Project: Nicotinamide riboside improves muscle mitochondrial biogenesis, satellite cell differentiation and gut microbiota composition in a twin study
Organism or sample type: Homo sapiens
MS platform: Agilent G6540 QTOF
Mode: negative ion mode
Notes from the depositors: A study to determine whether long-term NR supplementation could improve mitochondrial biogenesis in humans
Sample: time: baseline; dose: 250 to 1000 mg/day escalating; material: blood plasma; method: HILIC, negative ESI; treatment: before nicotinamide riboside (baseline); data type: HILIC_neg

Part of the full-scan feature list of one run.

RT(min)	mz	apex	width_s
5.36	161.046	4.5e3	14
5.36	341.000	1.7e3	24
5.38	244.989	2.6e3	5
5.39	230.988	1.7e3	23
5.39	113.989	1.7e3	16
5.39	101.024	1.6e3	14
5.42	391.000	1.6e3	18
5.42	280.985	1.5e3	6
5.43	264.072	3.1e3	13
5.44	367.106	6.1e3	14
5.44	119.035	5.0e3	17
5.44	216.036	2.3e3	18
5.44	366.109	2.2e3	10
5.45	84.009	2.5e3	14
5.45	264.993	1.9e3	15
5.51	271.004	3.5e3	3
5.52	124.008	8.4e3	3
5.52	338.994	1.7e3	7
5.63	452.923	1.8e3	2
5.64	180.974	2.8e3	4
5.68	268.987	1.6e3	24
5.79	276.992	1.6e3	17
5.79	294.985	1.6e3	51
5.93	326.990	1.5e3	28
5.94	118.051	4.0e3	3
6.07	170.991	2.6e3	6
6.26	231.932	4.6e3	23
6.26	213.050	2.3e3	4
6.26	244.987	2.1e3	53
6.27	145.062	3.0e4	3
6.27	313.113	4.4e3	3
6.31	187.942	2.1e3	4
6.31	104.035	1.7e3	2
6.34	264.993	1.9e3	62
6.38	1059.004	2.2e3	12
6.39	1035.016	1.9e3	10
6.40	1037.022	5.2e3	7
6.40	690.006	4.0e3	10
6.40	1036.016	2.8e3	7
6.40	341.999	2.6e3	11
6.40	689.005	2.6e3	8
6.40	1383.030	2.0e3	5
6.42	691.011	8.6e3	8
6.42	291.084	1.7e3	6
6.46	138.985	4.0e3	11
6.50	366.988	2.6e3	22
6.56	324.993	1.6e3	7
6.58	244.988	1.6e3	42
6.64	376.989	1.6e3	11
6.70	215.068	2.7e3	3
6.73	422.965	1.5e3	6
6.76	264.992	1.9e3	65
6.79	350.992	1.6e3	29
6.94	154.062	5.8e3	4
7.11	173.104	2.0e3	4
7.39	374.991	1.6e3	81
7.51	356.993	1.8e3	15
7.58	158.979	1.7e3	7
7.66	347.003	3.6e3	4
7.89	268.987	1.6e3	34
7.90	326.990	1.5e3	56
7.92	194.928	3.2e4	4
7.92	96.960	1.1e4	4
7.92	216.910	2.9e3	4
7.92	196.925	2.8e3	3
7.92	336.860	1.6e3	4
7.97	244.987	1.6e3	28
8.11	174.956	5.3e3	7
8.11	304.915	4.3e3	6
8.11	434.872	3.5e3	6
8.44	244.988	1.5e3	12
8.47	264.992	1.9e3	12
8.57	326.991	1.6e3	12
10.28	1033.989	1.5e3	35
10.41	408.993	1.6e3	27
10.71	944.943	2.6e3	6
10.76	994.942	2.5e3	6
11.03	324.992	1.7e3	17
11.03	438.994	1.6e3	22
11.04	392.990	1.7e3	31
11.06	444.987	1.7e3	8
11.06	430.992	1.6e3	14
11.06	382.998	1.5e3	9
11.07	544.992	1.7e3	15
11.07	494.992	1.7e3	38
11.07	404.994	1.6e3	10
11.08	256.987	1.6e3	18
11.10	294.986	2.9e3	76
11.11	244.988	3.3e3	78
11.11	394.985	2.0e3	61
11.11	490.994	1.8e3	15
11.11	384.990	1.6e3	9
11.11	418.992	1.6e3	9
11.11	619.000	1.6e3	21
11.13	360.993	1.8e3	46
11.13	450.992	1.7e3	20
11.13	558.999	1.7e3	29
11.15	654.999	1.7e3	30
11.16	590.994	1.6e3	23
11.17	468.993	1.8e3	25
11.18	426.990	1.7e3	36
11.18	534.999	1.7e3	25
11.20	599.001	1.9e3	26
11.20	584.998	1.8e3	39
11.21	318.987	2.4e3	48
11.21	324.993	2.0e3	40
11.21	566.998	1.6e3	23
11.22	344.985	2.3e3	49
11.23	406.990	1.6e3	4
11.24	230.988	2.2e3	30
11.24	714.999	1.7e3	22
11.24	644.992	1.6e3	44
11.24	632.998	1.6e3	42
11.25	544.992	1.8e3	20
11.25	338.993	1.7e3	6
11.26	515.001	1.5e3	4
11.27	228.992	1.6e3	67
11.28	536.999	1.6e3	32
11.28	767.004	1.5e3	63
11.29	418.993	1.8e3	21
11.29	504.998	1.8e3	54
11.30	421.000	1.6e3	4
11.31	226.994	1.9e3	77
11.31	594.991	1.5e3	14
11.32	604.999	1.6e3	32
11.32	619.000	1.5e3	21
11.33	356.993	2.2e3	47
11.33	592.998	1.5e3	43
11.34	336.989	1.6e3	13
11.35	587.000	1.5e3	35
11.37	518.994	1.9e3	48
11.37	386.992	1.7e3	67
11.39	450.992	1.7e3	45
11.40	258.999	1.5e3	4
11.40	574.994	1.5e3	12
11.41	374.991	2.1e3	39
11.41	440.993	1.6e3	7
11.43	627.000	1.5e3	23
11.44	350.992	2.2e3	43
11.44	458.993	1.9e3	79
11.44	574.999	1.6e3	40
11.45	320.999	1.7e3	8
11.45	470.993	1.7e3	31
11.45	608.999	1.6e3	48
11.46	256.987	2.0e3	42
11.46	616.998	1.9e3	46
11.48	338.994	1.8e3	29
11.48	594.998	1.6e3	16
11.49	388.994	1.7e3	32
11.51	444.992	1.7e3	3
11.51	372.994	1.7e3	11
11.51	775.005	1.7e3	16
11.52	400.992	1.8e3	42
11.53	388.993	1.7e3	8
11.53	336.990	1.6e3	23
11.53	240.992	1.6e3	41
11.53	654.999	1.6e3	46
11.54	230.990	1.5e3	13
11.55	396.993	1.9e3	56
11.57	380.998	1.6e3	6
11.58	412.994	1.6e3	13
11.59	693.000	1.6e3	54
11.59	372.998	1.5e3	12
11.60	300.993	2.1e3	61
11.61	414.999	1.6e3	15
11.63	426.991	1.6e3	12
11.64	342.988	1.7e3	8
11.64	456.991	1.6e3	9
11.67	388.994	1.9e3	15
11.68	454.994	1.9e3	6
11.68	418.992	1.8e3	24
11.68	372.994	1.7e3	11
11.68	468.994	1.6e3	22
11.70	677.002	1.5e3	21
11.71	374.990	2.4e3	7
11.71	350.991	2.2e3	42
11.71	596.998	1.7e3	54
11.71	380.994	1.7e3	10
11.74	500.994	1.9e3	84
11.74	280.988	1.7e3	26
11.74	384.992	1.6e3	11
11.76	634.998	1.5e3	64
11.77	306.994	1.6e3	25
11.78	444.994	1.7e3	7
11.78	304.992	1.6e3	12
11.79	632.998	1.7e3	13
11.81	614.998	1.6e3	28
11.81	284.993	1.5e3	31
11.83	549.000	1.9e3	31
11.83	454.998	1.6e3	49
11.84	546.998	1.8e3	40
11.85	598.999	1.7e3	29
11.85	692.999	1.6e3	32
11.86	524.992	1.6e3	4
11.86	262.993	1.5e3	61
11.87	344.987	2.1e3	32
11.87	368.993	1.7e3	4
11.87	568.999	1.6e3	42
11.89	366.994	1.6e3	18
11.89	701.002	1.6e3	62
11.93	402.993	1.8e3	29
11.94	536.999	1.8e3	44
11.94	388.990	1.6e3	6
11.95	334.991	1.7e3	16
11.95	404.991	1.7e3	6
11.95	394.991	1.6e3	12
11.97	396.994	1.8e3	33
11.97	512.998	1.6e3	68
11.98	582.999	1.7e3	12
12.01	492.992	1.5e3	13
12.02	336.990	1.8e3	21
12.02	338.992	1.6e3	5
12.02	432.998	1.5e3	13
12.04	258.999	1.9e3	17
12.04	645.000	1.5e3	42
12.06	524.991	1.7e3	9
12.06	582.992	1.6e3	10
12.06	388.992	1.5e3	4
12.08	342.991	1.8e3	28
12.13	392.990	1.9e3	60
12.13	544.998	1.6e3	20
12.15	600.999	1.6e3	57
12.18	256.987	1.5e3	18
12.20	316.990	1.6e3	18
12.20	338.994	1.6e3	8
12.20	428.993	1.5e3	30
12.23	322.994	1.8e3	30
12.23	259.000	1.6e3	13
12.24	360.993	1.9e3	43
12.24	366.993	1.7e3	12
12.24	342.993	1.6e3	13
12.25	344.985	1.9e3	7
12.25	394.987	1.6e3	7
12.30	372.994	1.6e3	16
12.33	615.000	1.7e3	29
12.38	637.004	1.8e3	10
12.39	544.991	1.8e3	10
12.41	373.000	1.6e3	4
12.43	314.989	2.2e3	6
